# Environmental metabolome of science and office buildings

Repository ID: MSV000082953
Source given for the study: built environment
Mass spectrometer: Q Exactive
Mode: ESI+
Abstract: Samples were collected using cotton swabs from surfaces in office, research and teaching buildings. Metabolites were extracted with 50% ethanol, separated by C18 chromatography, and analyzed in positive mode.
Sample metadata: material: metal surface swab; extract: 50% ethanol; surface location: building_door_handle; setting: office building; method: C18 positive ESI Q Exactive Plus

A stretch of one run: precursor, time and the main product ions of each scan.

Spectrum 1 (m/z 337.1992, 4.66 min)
81.0698 3, 93.0699 3, 95.0854 4, 99.0440 3, 99.0804 3, 107.0855 3, 125.0961 3, 149.0957 3, 319.1889 6, 337.1984 100

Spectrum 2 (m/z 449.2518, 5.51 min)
81.0699 13, 83.0855 10, 89.0596 11, 95.0854 14, 107.0855 10, 109.1013 12, 125.0960 10, 261.1476 18, 413.2559 11, 449.2459 100

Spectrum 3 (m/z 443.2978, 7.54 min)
57.0702 1, 71.0856 1, 81.0699 2, 89.0597 1, 95.0854 2, 109.1011 1, 121.1011 1, 254.2476 1, 397.2906 1, 443.2948 100

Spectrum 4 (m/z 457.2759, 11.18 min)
51.0810 1, 71.0856 1, 89.0597 2, 207.1638 1, 270.2039 1, 457.2763 100

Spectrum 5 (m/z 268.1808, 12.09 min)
90.9766 40, 147.0914 2, 155.9747 3, 158.9639 12, 172.9776 3, 178.9907 2, 200.8629 2, 268.1806 100

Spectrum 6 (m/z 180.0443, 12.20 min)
56.9650 54, 97.9913 32, 98.9610 7, 111.9683 9, 113.9636 16, 116.0019 15, 116.9718 100, 131.9742 9, 139.0178 7, 139.9878 86
